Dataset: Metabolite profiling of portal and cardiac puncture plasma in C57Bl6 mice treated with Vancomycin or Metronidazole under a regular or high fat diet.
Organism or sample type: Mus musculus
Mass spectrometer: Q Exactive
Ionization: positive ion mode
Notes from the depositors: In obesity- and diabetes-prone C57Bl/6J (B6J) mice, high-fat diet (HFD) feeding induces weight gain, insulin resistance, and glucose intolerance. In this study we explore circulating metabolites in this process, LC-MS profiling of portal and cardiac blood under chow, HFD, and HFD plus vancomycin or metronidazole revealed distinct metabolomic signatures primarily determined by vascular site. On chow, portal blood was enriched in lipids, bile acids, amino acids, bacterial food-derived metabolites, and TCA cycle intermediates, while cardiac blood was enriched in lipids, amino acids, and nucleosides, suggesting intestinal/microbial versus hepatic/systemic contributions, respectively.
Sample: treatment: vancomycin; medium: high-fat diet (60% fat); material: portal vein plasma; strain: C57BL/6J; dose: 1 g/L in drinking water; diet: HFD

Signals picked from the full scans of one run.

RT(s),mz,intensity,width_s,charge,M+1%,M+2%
465,644.269,6.7e5,3,-,-,-
465,650.278,4.7e5,4,1,33,-
465,719.335,3.0e5,3,1,40,-
465,739.303,1.8e5,2,-,-,-
465,352.989,1.8e5,1,-,-,-
465,215.138,1.6e5,1,-,-,-
465,329.913,1.6e5,2,-,-,-
465,247.127,3.5e5,3,-,-,-
465,556.276,2.5e5,3,-,-,-
465,279.099,2.2e5,2,-,-,-
465,331.950,2.2e5,3,-,-,-
466,566.317,2.2e6,3,1,31,-
466,245.952,4.0e5,3,-,-,-
466,703.361,2.2e5,3,-,-,-
466,130.049,1.8e6,3,1,7,-
466,207.997,7.0e5,3,-,-,-
466,628.294,4.6e5,3,1,32,-
466,84.044,3.5e5,3,-,-,-
466,100.111,1.8e5,3,-,-,-
466,548.309,1.4e6,3,1,25,-
466,104.070,6.7e5,3,-,-,-
466,164.028,6.2e5,3,-,-,-
466,548.356,3.6e5,3,-,-,-
466,100.075,2.0e5,3,-,-,-
466,701.346,1.6e5,2,-,-,-
466,532.278,2.5e5,3,1,34,-
466,229.979,1.9e5,1,-,-,-
466,612.319,1.8e5,2,-,-,-
467,102.127,1.7e6,7,-,-,-
467,192.023,2.1e5,3,-,-,-
467,532.335,3.6e5,3,-,-,-
467,282.118,2.9e5,3,-,-,-
467,786.593,1.5e5,5,-,-,-
467,130.086,4.7e5,5,-,-,-
467,180.903,1.7e5,3,-,-,-
467,242.924,1.7e5,3,-,-,-
468,150.112,5.5e5,3,-,-,-
468,181.961,4.3e5,3,-,-,-
468,610.304,3.2e5,4,1,31,-
468,561.292,2.4e5,3,-,-,-
468,246.168,9.2e5,5,1,13,-
468,165.987,8.1e5,5,-,-,-
468,502.327,2.8e5,3,-,-,-
468,118.064,2.0e5,22,-,-,-
469,602.279,4.1e5,8,1,33,-
469,508.337,5.6e5,4,-,-,-
469,83.060,1.7e5,2,-,-,-
469,130.082,2.5e5,4,-,-,-
470,560.290,7.2e5,3,-,-,-
470,510.389,4.5e5,4,-,-,-
470,318.189,1.6e5,3,-,-,-
470,124.333,1.5e5,3,-,-,-
470,88.039,6.6e5,4,-,-,-
470,128.106,1.9e5,4,-,-,-
470,661.314,1.7e5,1,-,-,-
470,124.999,1.5e5,4,-,-,-
470,150.013,8.3e5,5,-,-,-
470,124.082,7.5e5,4,-,-,-
470,537.294,3.7e5,5,-,-,-
470,777.980,3.0e5,2,2,72,-
470,766.482,2.6e5,3,2,58,-
471,523.345,5.7e5,2,-,-,-
471,465.283,3.6e5,4,2,46,-
471,765.980,3.1e5,3,1,50,-
471,540.363,8.6e5,4,1,30,-
471,478.328,4.2e5,3,1,43,-
471,587.309,2.1e5,6,-,-,-
472,158.026,7.8e5,26,-,-,-
472,90.054,1.8e5,1,-,-,-
472,599.435,1.5e5,3,-,-,-
472,245.148,1.7e5,5,-,-,-
473,116.106,3.8e5,4,-,-,-
473,120.101,1.4e6,2,-,-,-
473,508.373,8.1e5,3,1,37,-
473,81.017,2.8e5,46,-,-,-
473,128.070,1.5e5,4,-,-,-
473,90.054,1.3e6,1,-,-,-
473,90.976,5.2e5,6,-,-,-
474,102.127,2.0e6,1,-,-,-
474,167.153,4.7e5,69,-,-,-
475,102.127,2.1e6,6,-,-,-
475,586.305,6.3e5,8,-,-,-
475,483.325,3.9e5,5,-,-,-
475,202.118,1.6e6,7,-,-,-
475,532.277,1.1e6,3,1,29,-
475,520.278,4.2e5,3,1,26,8
475,645.320,2.3e5,3,1,24,-
475,142.947,2.1e5,10,-,-,-
475,740.374,1.6e5,3,1,34,-
475,516.303,1.8e6,3,1,33,-
475,482.321,1.6e6,5,-,-,-
475,629.346,1.3e6,3,1,34,8
475,504.303,6.6e5,3,1,23,-
475,627.331,3.8e5,2,1,39,-
475,697.333,3.4e5,2,1,30,-
475,653.346,2.8e5,4,1,33,-
475,562.323,2.7e5,4,1,28,-
475,584.289,1.9e5,3,1,35,-
476,646.119,2.9e5,3,1,22,-
476,689.161,3.0e5,3,1,21,-
476,165.966,7.4e5,3,-,-,-
476,372.049,6.9e5,3,1,12,8
476,329.007,4.9e5,3,1,10,9
476,578.133,4.2e5,3,1,24,-
476,535.092,3.3e5,3,1,16,-
476,566.318,1.7e5,5,-,-,-
476,572.326,1.5e5,4,-,-,-
477,149.992,2.1e6,4,1,4,7
477,313.033,1.2e6,3,1,10,-
477,467.105,6.5e5,3,1,15,-
477,261.020,5.7e5,3,1,8,-
477,520.314,5.2e5,3,1,26,8
477,492.306,2.9e5,4,1,29,-
477,424.062,2.5e5,3,1,10,-
477,504.339,1.9e6,3,1,29,4
477,245.047,1.8e6,3,1,6,-
477,758.562,3.3e5,6,1,46,-
477,131.081,2.9e5,4,-,-,-
477,348.068,1.7e5,5,-,-,-
477,120.101,7.8e5,5,-,-,-
477,546.350,6.0e5,5,1,29,-
477,615.367,5.5e5,3,1,27,-
478,131.117,1.7e6,1,-,-,-
478,118.060,5.6e5,1,-,-,-
478,522.354,3.9e5,6,-,-,-
478,135.021,3.0e5,4,-,-,-
478,786.593,2.9e5,6,-,-,-
478,140.042,4.4e5,1,-,-,-
479,490.287,1.7e6,3,1,24,4
479,118.060,1.1e6,1,1,4,-
479,512.332,1.1e6,3,1,30,5
479,534.314,6.8e5,3,1,34,2
479,506.261,5.0e5,3,-,-,-
479,601.316,2.8e5,3,1,27,-
479,782.562,1.6e5,5,-,-,-
479,156.016,8.5e5,3,1,4,9
479,114.091,6.5e5,2,-,-,-
479,91.058,1.1e6,2,-,-,-
479,355.279,7.0e5,4,1,19,-
479,104.106,4.3e5,3,-,-,-
479,550.288,2.5e5,3,1,28,13
479,474.288,1.9e5,10,2,52,-
481,133.060,1.2e6,1,-,-,-
481,114.091,9.7e5,3,-,-,-
481,106.086,3.4e5,4,-,-,-
481,487.296,2.5e5,5,1,19,-
481,153.099,1.9e5,3,-,-,-
481,143.153,7.5e5,20,-,-,-
481,90.976,3.6e5,5,-,-,-
481,100.111,2.5e5,21,-,-,-
481,115.122,2.1e5,20,1,9,-
481,563.798,2.2e5,3,2,60,-
481,240.179,1.7e5,14,-,-,-
482,76.075,3.2e5,5,-,-,-
482,217.103,1.9e5,7,-,-,-
482,176.028,1.7e5,3,-,-,-
482,530.826,1.5e5,5,-,-,-
482,126.091,4.3e5,2,1,11,-
482,133.068,2.6e5,2,1,17,-
482,171.016,8.2e5,1,-,-,-
482,552.808,3.3e5,3,2,54,-
482,120.002,3.1e5,1,-,-,-
482,214.084,2.0e5,7,-,-,-
483,102.127,2.3e6,6,-,-,-
483,76.039,2.0e6,1,-,-,-
483,143.117,6.8e5,4,1,7,-
483,134.044,6.3e5,7,1,6,-
483,173.200,3.9e5,194,1,13,-
483,334.257,3.7e5,3,-,-,-
483,304.173,3.4e5,5,-,-,-
483,173.077,3.1e5,6,-,-,-
483,429.243,2.1e5,4,-,-,-
483,117.138,1.6e5,13,-,-,-
483,87.055,8.5e5,2,-,-,-
483,541.817,3.2e5,3,1,25,-
483,562.323,2.1e5,3,1,37,-
483,331.057,1.6e5,2,-,-,-
483,177.024,1.3e6,3,1,5,-
483,192.998,5.3e5,2,-,-,-
483,546.350,4.1e5,3,1,34,-
483,154.047,3.8e5,3,-,-,-
483,427.300,1.9e5,7,-,-,-
484,354.137,1.7e5,3,1,10,-
484,780.544,1.6e5,2,1,45,-
484,138.015,2.4e5,2,-,-,-
484,156.039,1.9e5,2,-,-,-
484,152.067,1.5e5,3,-,-,-
484,116.034,7.4e5,2,1,5,-
484,120.002,6.2e5,4,-,-,-
485,478.060,8.1e5,3,1,27,6
485,259.091,7.6e5,3,1,10,-
485,500.042,2.6e5,3,1,24,-
485,134.057,2.5e5,3,-,-,-
485,86.059,1.6e5,6,-,-,-
485,103.130,1.5e5,19,-,-,-
485,522.353,2.7e5,6,-,-,-
485,759.565,1.6e5,5,1,76,27
485,87.055,1.6e6,3,-,-,-
485,116.034,7.6e5,2,-,-,-
485,88.039,2.9e5,5,-,-,-
485,141.138,1.7e5,13,-,-,-
485,421.038,9.6e5,3,1,14,2
485,84.080,4.7e5,3,1,5,-
485,255.057,1.7e5,3,-,-,-
486,233.075,7.6e5,4,-,-,-
486,118.085,4.4e5,3,-,-,-
486,345.019,2.4e5,7,-,-,-
486,526.385,1.6e5,3,-,-,-
486,787.596,1.5e5,6,1,47,-
486,175.082,2.4e6,3,1,7,-
486,368.996,4.5e5,7,1,13,-
486,271.031,1.8e5,3,-,-,-
486,692.012,2.0e5,5,1,31,-
486,147.021,1.7e5,2,-,-,-
486,302.017,1.0e6,7,1,11,-
486,87.055,9.8e5,2,-,-,-
486,171.148,9.5e5,17,-,-,-
486,315.077,4.2e5,3,-,-,-
487,367.988,2.4e6,6,-,-,-
487,231.096,2.2e5,3,-,-,-
487,344.011,1.6e6,7,-,-,-
487,345.136,4.4e5,4,1,17,-
487,383.962,3.7e5,6,-,-,-
487,691.005,2.7e5,5,-,-,-
487,365.993,1.6e5,6,-,-,-
488,496.301,3.4e5,10,2,56,-
488,389.970,3.3e5,6,-,-,-
488,391.064,2.8e5,6,-,-,-
488,182.984,1.5e6,14,-,-,-
488,323.999,2.3e5,7,1,17,-
488,363.033,2.1e5,6,-,-,-
488,708.031,1.7e5,5,1,31,-
488,102.127,2.2e6,4,-,-,-
488,118.085,4.1e5,14,-,-,-
489,84.044,6.0e5,2,-,-,-
489,196.153,1.7e5,13,-,-,-
489,245.111,3.3e5,3,1,15,-
489,146.979,2.1e5,14,-,-,-
489,509.308,1.8e5,3,1,30,-
490,151.143,6.4e5,2,1,6,-
490,110.026,3.7e5,3,-,-,-
490,70.065,4.5e5,1,-,-,-
490,101.070,1.1e6,2,1,6,-
490,203.113,2.3e5,4,-,-,-
490,514.057,4.2e5,3,1,18,-
490,546.350,1.5e5,4,-,-,-
491,76.075,2.1e6,2,-,-,-
491,127.049,6.0e5,3,-,-,-
491,302.157,2.6e5,3,-,-,-
491,347.062,1.5e5,1,-,-,-
491,101.070,1.6e6,3,1,5,-
491,492.075,1.5e6,4,1,30,5
491,247.165,1.1e6,10,1,19,-
491,129.065,1.7e5,2,-,-,-
491,171.075,8.2e5,3,-,-,-
491,488.164,7.4e5,4,1,28,-
491,638.142,2.9e5,2,-,-,-
491,102.054,2.7e5,5,-,-,-
491,272.206,2.5e5,3,-,-,-
491,474.286,2.4e5,2,-,-,-
491,84.044,2.4e6,3,-,-,-
491,186.035,8.5e5,4,1,10,-
491,116.065,7.7e5,2,-,-,-
491,242.020,3.6e5,3,-,-,-
491,131.046,2.5e5,4,-,-,-
491,168.005,2.4e5,4,-,-,-
491,161.091,1.6e5,4,-,-,-
492,219.096,1.4e6,3,1,10,-
492,244.585,4.7e5,3,2,36,-
492,148.073,1.3e6,4,-,-,-
492,186.028,1.6e5,1,-,-,-
492,290.157,1.4e6,3,1,16,-
492,187.029,1.0e6,4,-,-,-
492,315.125,8.2e5,4,-,-,-
492,167.021,7.6e5,4,-,-,-
492,207.013,3.9e5,4,-,-,-
492,132.053,3.6e5,5,-,-,-
492,241.078,2.5e5,3,-,-,-
492,607.137,2.3e5,2,-,-,-
492,126.054,1.8e5,22,-,-,-
493,132.101,6.2e5,18,-,-,-
493,359.088,1.6e5,2,-,-,-
493,191.039,1.6e6,5,-,-,-
493,203.138,1.0e6,3,-,-,-
493,461.070,7.2e5,4,1,28,-
493,170.055,3.5e5,3,-,-,-
493,337.107,2.1e5,3,-,-,-
493,526.120,1.6e5,3,-,-,-
493,119.077,1.5e5,1,-,-,-
494,231.132,6.1e5,3,-,-,-
494,215.994,1.9e5,4,-,-,-
494,159.075,2.5e5,6,-,-,-
494,176.007,2.0e5,2,-,-,-
494,483.052,1.8e5,2,-,-,-
494,128.070,1.7e5,6,-,-,-
494,157.096,2.8e5,4,-,-,-
494,160.034,1.3e6,3,-,-,-
494,240.100,4.5e5,3,1,13,-
495,138.052,1.7e6,3,1,7,-
495,512.332,2.9e5,4,-,-,-
495,497.340,1.8e5,4,-,-,-
495,345.083,1.5e5,2,-,-,-
495,301.119,9.5e5,3,1,16,4
495,518.315,6.9e5,10,1,23,-
495,141.958,6.3e5,17,-,-,-
495,159.968,2.4e5,3,-,-,-
495,360.135,1.6e5,3,-,-,-
496,173.091,2.0e5,5,-,-,-
496,758.561,1.8e5,3,-,-,-
496,276.178,3.0e5,4,-,-,-
496,245.074,2.1e5,4,-,-,-
496,230.021,3.2e5,4,-,-,-
496,202.052,2.5e5,4,-,-,-
496,531.057,1.8e5,3,1,22,-
496,102.127,1.8e6,6,-,-,-
496,220.018,1.4e6,6,1,9,31
496,227.083,1.1e6,2,-,-,-
496,210.057,1.0e6,3,-,-,-
496,217.128,1.0e6,3,1,12,-
496,518.816,3.3e5,4,-,-,-
496,168.047,3.0e5,3,-,-,-
496,218.047,2.6e5,3,-,-,-
496,187.057,2.5e5,3,-,-,-
496,151.020,1.8e5,4,-,-,-
497,121.064,5.8e5,3,1,12,-
497,187.107,2.6e5,3,-,-,-
497,371.106,2.5e5,3,-,-,-
497,207.164,1.6e5,2,-,-,-
497,191.101,3.8e5,3,-,-,-
497,249.106,1.9e5,2,-,-,-
497,72.080,1.6e5,3,-,-,-
499,392.255,4.9e5,2,1,21,-
499,207.205,3.3e5,3,-,-,-
499,284.205,1.5e5,4,-,-,-
500,148.113,1.7e5,6,-,-,-
500,243.182,7.0e5,2,1,20,33
500,199.156,3.4e5,4,-,-,-
502,365.114,9.6e5,4,1,20,-
502,541.330,1.9e5,5,-,-,-
503,90.976,2.1e5,12,-,-,-
503,347.011,1.8e5,4,1,14,-
503,357.294,4.7e5,3,1,21,-
504,540.327,8.2e5,7,2,57,-
504,139.122,4.3e5,63,1,9,-
504,276.142,3.1e5,3,1,14,-
504,102.127,2.2e6,9,-,-,-
504,136.047,1.6e6,1,-,-,-
504,133.073,7.1e5,1,-,-,-
504,385.289,4.4e5,6,1,25,-
505,116.070,1.4e6,9,-,-,-
505,375.713,1.2e6,4,2,41,-
505,235.091,1.6e5,4,-,-,-
506,143.958,6.0e5,10,-,-,-
506,750.416,2.4e5,2,-,-,-
506,349.015,1.8e5,8,-,-,-
506,152.021,1.6e5,7,-,-,-
506,163.122,4.3e5,4,-,-,-
506,264.141,2.0e5,5,-,-,-
506,170.032,2.3e6,8,1,5,8
506,90.054,2.0e6,3,-,-,-
506,547.264,8.3e5,3,1,20,-
506,176.040,4.7e5,4,-,-,-
506,678.330,4.5e5,3,1,25,-
506,234.000,2.9e5,3,-,-,-
506,525.282,2.5e5,3,-,-,-
507,133.073,2.5e6,2,1,5,-
507,161.969,2.7e5,12,-,-,-
507,185.988,2.2e5,10,-,-,-
507,518.315,2.0e5,6,-,-,-
507,307.108,1.6e5,4,-,-,-
507,186.980,1.6e6,11,1,7,16
507,264.148,1.0e6,5,-,-,-
507,140.995,7.2e5,11,-,-,-
507,205.081,4.7e5,4,-,-,-
507,417.199,4.1e5,3,1,10,-
507,155.055,2.3e5,3,-,-,-
507,286.123,1.9e5,3,-,-,-
507,438.177,1.8e5,3,-,-,-
507,132.531,1.6e5,3,-,-,-
507,139.987,6.8e5,10,-,-,-
507,114.066,4.3e5,7,1,7,-
507,145.954,3.7e5,10,-,-,-
507,141.983,2.9e5,8,-,-,-
507,228.006,2.7e5,12,-,-,-
508,126.054,1.8e5,16,-,-,-
508,163.964,1.8e5,10,-,-,-
508,163.132,7.3e5,88,-,-,-
508,131.533,2.7e5,9,-,-,-
508,142.990,2.2e5,10,-,-,-
509,111.020,3.4e5,8,-,-,-
509,226.011,6.4e5,12,-,-,-
510,190.118,2.1e5,4,-,-,-
510,257.201,8.0e5,4,2,26,-
510,583.400,1.7e5,3,1,26,-
510,189.122,7.9e5,4,1,9,-
510,329.152,7.7e5,3,1,12,-
510,360.135,4.6e5,5,-,-,-
510,113.070,3.1e5,4,-,-,-
511,373.178,4.0e5,2,1,12,-
511,177.105,1.7e6,4,-,-,-
